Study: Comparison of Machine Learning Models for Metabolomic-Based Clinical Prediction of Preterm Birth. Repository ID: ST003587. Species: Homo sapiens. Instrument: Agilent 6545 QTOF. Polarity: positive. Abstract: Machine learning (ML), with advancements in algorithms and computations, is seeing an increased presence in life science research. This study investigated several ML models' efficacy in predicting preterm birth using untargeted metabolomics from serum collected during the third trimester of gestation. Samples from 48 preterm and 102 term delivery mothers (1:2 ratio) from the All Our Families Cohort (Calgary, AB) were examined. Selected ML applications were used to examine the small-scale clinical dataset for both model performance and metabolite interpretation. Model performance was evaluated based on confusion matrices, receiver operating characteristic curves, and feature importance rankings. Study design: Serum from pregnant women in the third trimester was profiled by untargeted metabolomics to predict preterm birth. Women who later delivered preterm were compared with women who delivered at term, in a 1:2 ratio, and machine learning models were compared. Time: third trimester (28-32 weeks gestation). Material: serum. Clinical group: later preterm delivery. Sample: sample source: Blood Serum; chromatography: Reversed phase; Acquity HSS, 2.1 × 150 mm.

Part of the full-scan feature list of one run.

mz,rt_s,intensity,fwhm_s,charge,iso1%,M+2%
784.448,283,7.8e2,12,2,61,-
397.159,283,7.1e2,4,-,-,-
143.036,283,4.2e2,3,-,-,-
273.130,283,4.1e2,5,-,-,-
471.737,283,3.8e2,2,-,-,-
291.081,283,3.4e2,2,-,-,-
820.473,283,3.0e2,3,-,-,-
885.514,283,2.7e2,5,-,-,-
774.942,283,1.2e3,11,2,100,-
531.801,283,6.6e2,12,-,-,-
806.461,283,5.2e2,19,-,-,-
564.355,283,3.8e2,1,-,-,-
103.054,283,3.7e2,3,-,-,-
335.136,284,1.2e3,3,-,-,-
90.976,284,3.0e2,3,-,-,-
238.180,284,9.4e2,3,-,-,-
211.130,284,4.0e2,2,-,-,-
888.514,284,3.5e2,14,-,-,-
727.412,284,5.5e2,18,-,-,-
91.006,284,4.2e2,22,-,-,-
735.922,284,3.2e2,6,-,-,-
602.341,284,2.9e2,8,-,-,-
279.097,285,5.1e2,4,-,-,-
172.133,285,3.6e2,4,-,-,-
827.471,285,3.4e2,4,-,-,-
946.565,285,3.1e2,5,-,-,-
790.953,285,4.3e2,15,-,-,-
943.990,285,3.7e2,12,-,-,-
281.095,285,3.1e2,2,-,-,-
736.441,285,1.4e3,17,-,-,-
830.476,285,1.3e3,13,-,-,-
775.946,285,6.1e2,11,2,68,-
427.741,285,5.8e2,16,2,57,-
216.099,285,4.5e2,3,-,-,-
608.755,285,4.3e2,2,-,-,-
179.068,285,4.3e2,16,-,-,-
679.886,285,4.2e2,11,-,-,-
289.160,285,3.3e2,13,-,-,-
693.404,285,2.8e2,3,-,-,-
251.125,286,1.1e3,11,-,-,-
168.138,286,1.0e3,3,-,-,-
592.345,286,8.3e2,6,-,-,-
845.488,286,4.9e2,20,-,-,-
597.765,286,4.0e2,2,-,-,-
283.115,286,7.0e2,8,-,-,-
414.235,286,6.1e2,22,-,-,-
587.836,286,4.5e2,13,-,-,-
193.997,286,3.0e2,5,-,-,-
525.739,286,6.2e2,3,2,59,-
642.870,286,6.2e2,13,-,-,-
733.423,286,5.4e2,23,-,-,-
363.478,286,4.4e2,4,-,-,-
726.917,286,4.3e2,15,-,-,-
839.481,287,9.8e2,11,1,56,-
554.250,287,4.9e2,4,2,58,-
593.351,287,4.2e2,8,-,-,-
416.750,287,4.1e2,10,-,-,-
424.732,287,4.0e2,9,-,-,-
580.259,287,3.2e2,2,-,-,-
783.947,287,1.0e3,12,-,-,-
329.156,287,8.4e2,5,-,-,-
218.115,287,7.9e2,4,-,-,-
782.451,287,6.3e2,13,2,73,-
861.494,287,5.4e2,14,2,88,-
917.028,287,4.7e2,12,2,134,-
253.141,287,4.5e2,7,-,-,-
805.961,287,4.4e2,14,-,-,-
382.485,287,3.5e2,2,-,-,-
527.317,287,3.2e2,4,-,-,-
830.978,287,9.8e2,10,2,81,-
895.516,287,8.2e2,11,-,-,-
126.091,287,6.0e2,4,-,-,-
838.481,287,5.8e2,20,-,-,-
103.955,287,3.0e2,2,-,-,-
839.982,288,8.7e2,11,-,-,-
587.335,288,6.9e2,14,-,-,-
239.089,288,6.4e2,4,-,-,-
791.457,288,4.6e2,16,-,-,-
835.497,288,3.8e2,12,-,-,-
251.175,288,3.5e2,3,-,-,-
777.445,288,3.1e2,3,-,-,-
666.270,288,9.9e2,4,2,63,-
886.512,288,9.6e2,11,-,-,-
211.144,288,8.0e2,3,-,-,-
161.058,288,4.7e2,3,-,-,-
391.193,288,4.3e2,6,-,-,-
514.307,288,4.1e2,2,-,-,-
789.462,288,6.9e2,18,-,-,-
894.514,288,4.2e2,17,-,-,-
107.966,288,3.1e2,5,-,-,-
864.408,289,6.9e2,3,1,46,-
655.279,289,6.6e2,4,2,67,-
449.838,289,5.2e2,3,-,-,-
896.017,289,4.6e2,11,-,-,-
432.709,289,4.0e2,3,-,-,-
790.454,289,3.6e2,11,-,-,-
831.981,289,3.3e2,8,-,-,-
987.573,289,2.7e2,6,-,-,-
674.252,289,3.3e2,2,-,-,-
623.356,289,2.8e2,2,-,-,-
165.089,289,1.4e3,4,-,-,-
405.759,289,8.5e2,11,2,49,-
837.483,289,5.4e2,21,-,-,-
209.079,289,5.0e2,7,-,-,-
643.371,289,4.8e2,13,-,-,-
197.079,289,3.6e2,3,-,-,-
942.547,290,7.1e2,13,-,-,-
950.046,290,4.3e2,10,2,178,-
838.979,290,3.9e2,12,-,-,-
576.349,290,3.0e2,10,-,-,-
272.185,290,1.7e3,3,-,-,-
957.572,290,1.6e3,17,-,-,-
318.164,290,9.9e2,3,-,-,-
613.339,290,9.2e2,3,1,33,-
895.015,290,8.5e2,10,-,-,-
886.010,290,8.3e2,12,1,70,-
580.345,290,7.5e2,8,1,50,-
698.904,290,5.2e2,12,-,-,-
972.561,290,4.9e2,19,2,83,-
781.949,290,4.5e2,16,-,-,-
480.266,290,3.7e2,6,-,-,-
242.211,290,3.1e2,3,-,-,-
583.853,290,3.1e2,4,-,-,-
421.240,290,1.3e3,5,-,-,-
753.937,290,5.8e2,12,-,-,-
453.342,290,4.0e2,2,-,-,-
215.126,291,4.3e2,9,-,-,-
887.517,291,3.9e2,23,-,-,-
191.068,291,1.1e3,4,-,-,-
941.544,291,9.5e2,13,2,82,-
527.817,291,5.8e2,12,-,-,-
455.261,291,4.8e2,3,-,-,-
846.989,291,3.9e2,12,-,-,-
545.817,291,3.5e2,6,-,-,-
201.112,291,7.0e2,3,-,-,-
837.985,291,4.0e2,13,-,-,-
938.540,291,2.7e2,3,-,-,-
194.115,292,1.6e3,12,-,-,-
847.507,292,1.1e3,18,-,-,-
788.465,292,1.1e3,16,-,-,-
754.438,292,6.3e2,10,2,56,-
317.156,292,5.9e2,8,-,-,-
949.052,292,4.7e2,12,-,-,-
902.020,292,4.4e2,13,-,-,-
687.416,292,4.0e2,6,-,-,-
734.421,292,3.9e2,18,-,-,-
225.109,292,1.2e3,9,-,-,-
483.275,292,1.1e3,15,2,59,-
539.312,292,8.3e2,13,2,35,-
461.293,292,7.8e2,12,2,54,-
698.404,292,6.5e2,14,-,-,-
809.471,292,6.3e2,13,-,-,-
691.412,292,5.1e2,21,-,-,-
951.551,292,5.1e2,12,-,-,-
943.048,292,3.2e2,5,-,-,-
824.977,292,3.2e2,3,-,-,-
818.472,292,2.9e2,2,-,-,-
225.073,292,1.6e3,5,-,-,-
958.573,292,8.3e2,16,-,-,-
893.018,292,5.0e2,15,2,94,-
749.448,292,3.5e2,8,-,-,-
124.534,292,3.5e2,2,-,-,-
472.284,293,6.1e2,14,2,48,-
517.328,293,4.0e2,11,-,-,-
924.534,293,3.1e2,4,-,-,-
538.809,293,1.3e3,16,-,-,-
372.224,293,7.7e2,3,-,-,-
899.532,293,7.0e2,14,-,-,-
949.548,293,5.3e2,13,-,-,-
902.523,293,4.4e2,17,-,-,-
692.411,293,3.8e2,13,1,65,-
360.175,293,3.0e2,2,-,-,-
997.077,293,6.2e2,11,2,123,-
352.164,293,6.0e2,3,-,-,-
601.852,293,3.0e2,4,-,-,-
181.084,294,1.1e3,4,-,-,-
153.055,294,8.9e2,3,-,-,-
809.972,294,5.2e2,11,2,84,-
111.968,294,3.7e2,7,-,-,-
704.417,294,3.6e2,11,-,-,-
162.089,294,6.9e2,3,-,-,-
543.313,294,3.7e2,8,-,-,-
936.044,294,3.2e2,10,-,-,-
227.088,294,2.8e2,5,-,-,-
140.107,294,9.3e2,4,-,-,-
583.352,294,5.6e2,15,-,-,-
182.088,294,3.5e2,2,-,-,-
979.563,294,3.0e2,6,-,-,-
572.360,295,5.4e2,15,2,63,-
528.320,295,4.4e2,9,-,-,-
790.458,295,3.1e2,5,-,-,-
973.566,295,5.0e2,23,-,-,-
958.055,295,3.2e2,10,-,-,-
929.537,295,2.8e2,3,-,-,-
703.413,295,7.0e2,11,-,-,-
865.004,295,5.2e2,11,2,126,-
998.582,295,3.9e2,19,-,-,-
268.152,295,3.5e2,2,-,-,-
221.079,296,1.1e3,4,-,-,-
900.529,296,5.2e2,21,1,82,-
588.407,296,5.0e2,3,-,-,-
601.350,296,4.1e2,17,-,-,-
815.482,296,3.1e2,13,-,-,-
860.511,296,3.1e2,8,-,-,-
694.920,296,2.7e2,2,-,-,-
868.502,296,2.7e2,5,-,-,-
594.343,296,1.5e3,16,2,69,-
657.370,296,4.7e2,2,1,61,-
747.438,296,4.3e2,23,-,-,-
956.555,296,3.6e2,18,-,-,-
768.948,296,3.2e2,10,-,-,-
261.065,296,3.0e2,1,-,-,-
649.877,296,1.4e3,15,1,38,-
516.827,296,6.6e2,9,-,-,-
211.096,296,3.3e2,3,-,-,-
217.155,296,3.1e2,2,-,-,-
804.471,296,2.7e2,3,-,-,-
340.177,297,7.3e2,4,-,-,-
636.371,297,4.9e2,21,-,-,-
921.039,297,4.7e2,11,-,-,-
844.491,297,3.9e2,23,-,-,-
100.076,297,2.7e2,3,-,-,-
762.448,297,3.4e2,20,-,-,-
825.479,297,3.2e2,9,-,-,-
124.015,297,3.1e2,8,-,-,-
583.853,297,3.0e2,5,-,-,-
803.475,297,2.9e2,14,-,-,-
866.506,297,2.7e2,3,-,-,-
329.156,297,1.0e3,4,-,-,-
490.321,298,8.9e2,3,-,-,-
238.144,298,6.1e2,3,-,-,-
948.551,298,4.6e2,19,-,-,-
976.072,298,3.7e2,9,2,134,-
806.478,298,3.1e2,3,-,-,-
650.380,298,1.2e3,15,-,-,-
288.033,298,9.8e2,3,-,-,-
109.064,298,7.0e2,4,-,-,-
169.085,298,5.4e2,4,-,-,-
279.182,298,4.7e2,3,-,-,-
123.081,298,3.4e2,2,-,-,-
265.104,298,8.5e2,4,-,-,-
359.166,298,5.0e2,3,-,-,-
140.094,298,4.9e2,3,-,-,-
638.885,298,4.3e2,13,2,87,-
657.385,298,4.2e2,9,-,-,-
435.219,298,3.5e2,3,-,-,-
341.156,298,3.2e2,4,-,-,-
283.150,298,3.0e2,2,-,-,-
705.412,299,1.6e3,15,2,77,-
921.540,299,4.2e2,14,-,-,-
858.504,299,3.6e2,20,-,-,-
769.448,299,3.2e2,21,-,-,-
107.966,299,3.1e2,6,-,-,-
165.089,299,1.2e3,3,-,-,-
991.581,299,3.9e2,18,-,-,-
627.894,299,3.8e2,12,-,-,-
760.945,299,1.4e3,14,-,-,-
465.265,299,6.9e2,6,-,-,-
656.885,299,4.6e2,14,-,-,-
566.330,299,3.7e2,3,-,-,-
977.075,299,3.3e2,8,-,-,-
749.449,299,3.3e2,5,-,-,-
196.095,300,7.0e2,4,-,-,-
814.481,300,6.0e2,15,-,-,-
920.539,300,5.3e2,12,-,-,-
160.957,300,4.0e2,5,-,-,-
654.382,300,3.1e2,5,-,-,-
271.115,300,1.1e3,7,-,-,-
179.065,300,6.9e2,4,-,-,-
974.568,300,3.9e2,5,-,-,-
694.417,300,3.8e2,13,-,-,-
929.545,300,3.3e2,5,-,-,-
861.515,300,2.7e2,6,-,-,-
175.073,300,8.2e2,4,-,-,-
706.414,300,6.2e2,16,-,-,-
863.501,300,3.6e2,9,-,-,-
692.415,300,3.3e2,3,-,-,-
853.495,300,3.0e2,6,-,-,-
221.115,301,1.3e3,4,-,-,-
823.485,301,5.9e2,17,1,65,-
880.017,301,3.7e2,15,-,-,-
213.110,301,3.6e2,1,-,-,-
932.543,301,3.1e2,5,-,-,-
955.557,301,3.0e2,21,-,-,-
219.063,301,9.9e2,3,-,-,-
91.505,301,6.8e2,94,-,-,-
712.919,301,3.8e2,12,-,-,-
761.447,301,1.4e3,14,2,53,-
362.190,301,8.5e2,3,-,-,-
227.125,301,6.5e2,8,-,-,-
969.568,301,4.2e2,14,-,-,-
905.527,301,3.3e2,4,-,-,-
750.452,301,3.2e2,12,-,-,-
124.015,301,3.1e2,4,-,-,-
105.033,302,1.2e3,3,-,-,-
138.531,302,4.7e2,3,-,-,-
767.952,302,4.6e2,17,2,100,-
483.293,302,3.8e2,4,-,-,-
979.568,302,2.9e2,8,-,-,-
816.480,302,1.5e3,14,2,93,-
111.080,302,1.1e3,4,-,-,-
873.016,302,7.5e2,11,-,-,-
153.091,302,6.8e2,3,-,-,-
372.224,302,5.5e2,4,-,-,-
823.987,302,4.2e2,17,-,-,-
297.130,302,3.6e2,5,-,-,-
936.545,302,3.4e2,10,-,-,-
937.544,302,3.4e2,9,-,-,-
683.426,302,3.2e2,9,-,-,-
114.966,302,2.9e2,3,-,-,-
235.094,302,9.8e2,4,-,-,-
287.146,302,8.2e2,17,-,-,-
712.418,302,5.3e2,17,-,-,-
929.050,302,4.2e2,11,-,-,-
928.549,303,8.8e2,14,-,-,-
215.127,303,6.0e2,5,-,-,-
361.183,303,4.5e2,7,-,-,-
131.002,303,4.5e2,10,-,-,-
111.968,303,2.8e2,5,-,-,-
125.541,303,2.7e2,2,-,-,-
257.099,303,7.4e2,3,-,-,-
114.092,303,4.7e2,4,-,-,-
925.547,303,4.4e2,17,-,-,-
880.515,303,3.7e2,21,-,-,-
802.478,303,4.1e2,20,-,-,-
247.094,304,1.6e3,3,-,-,-
89.008,304,5.8e2,53,-,-,-
873.513,304,4.3e2,21,-,-,-
160.958,304,3.1e2,2,-,-,-
859.497,304,2.7e2,5,-,-,-
765.449,304,2.7e2,6,-,-,-
129.110,304,6.5e2,6,-,-,-
219.099,304,4.6e2,3,-,-,-
131.930,304,3.2e2,13,-,-,-
872.012,305,1.3e3,12,2,112,-
927.547,305,1.3e3,14,2,93,-
983.080,305,9.4e2,13,1,90,-
534.346,305,4.1e2,2,-,-,-
249.109,305,9.1e2,15,-,-,-
984.580,305,4.8e2,18,-,-,-
252.189,305,3.6e2,3,-,-,-
914.538,305,3.3e2,5,-,-,-
860.511,305,3.0e2,2,-,-,-
936.050,305,2.9e2,3,-,-,-
139.023,305,5.9e2,3,-,-,-
253.141,305,4.7e2,28,-,-,-
990.086,305,3.8e2,14,-,-,-
540.306,305,3.8e2,3,-,-,-
177.089,306,1.6e3,3,-,-,-
159.536,306,1.0e3,3,-,-,-
392.233,306,4.9e2,9,-,-,-
879.019,306,4.6e2,16,2,114,-
145.070,306,1.4e3,6,-,-,-
124.558,306,6.3e2,6,-,-,-
926.548,306,3.1e2,11,-,-,-
974.570,306,3.1e2,7,-,-,-
384.203,306,5.2e2,4,-,-,-
934.552,306,4.7e2,18,2,96,-
509.292,306,4.2e2,5,-,-,-
915.534,306,3.7e2,12,-,-,-
913.543,306,3.2e2,13,-,-,-
774.454,307,3.6e2,7,-,-,-
171.101,307,3.0e2,2,-,-,-
983.582,307,1.4e3,11,-,-,-
189.089,307,9.3e2,4,-,-,-
990.587,307,5.2e2,14,2,76,-
253.105,307,3.1e2,6,-,-,-
207.063,308,1.1e3,3,-,-,-
211.094,308,3.9e2,12,-,-,-
160.958,308,3.2e2,5,-,-,-
483.293,308,4.8e2,3,-,-,-
594.361,308,4.2e2,3,-,-,-
943.989,308,3.7e2,18,-,-,-
935.549,309,4.4e2,24,-,-,-
300.217,309,6.1e2,3,-,-,-
961.563,309,3.6e2,6,-,-,-
251.088,309,1.3e3,4,-,-,-
811.477,310,3.9e2,16,-,-,-
88.932,310,3.9e2,12,-,-,-
145.035,310,3.3e2,7,-,-,-
886.524,310,3.2e2,4,-,-,-
313.160,310,4.5e2,12,-,-,-
269.099,310,1.4e3,3,-,-,-
885.520,311,4.0e2,17,-,-,-
297.130,311,3.2e2,4,-,-,-
235.094,311,2.8e2,3,-,-,-
291.111,311,1.4e3,11,-,-,-
583.329,311,5.7e2,3,-,-,-
240.121,311,5.1e2,3,-,-,-
131.085,311,3.6e2,2,-,-,-
227.161,311,3.5e2,2,-,-,-
150.091,312,6.6e2,5,-,-,-
406.215,312,6.3e2,4,-,-,-
164.105,312,7.4e2,3,-,-,-
210.111,312,3.9e2,3,-,-,-
436.259,312,3.6e2,4,-,-,-
890.525,312,3.1e2,8,-,-,-
222.149,313,3.4e2,2,-,-,-
212.063,313,6.4e2,3,-,-,-
959.901,313,3.8e2,8,-,-,-
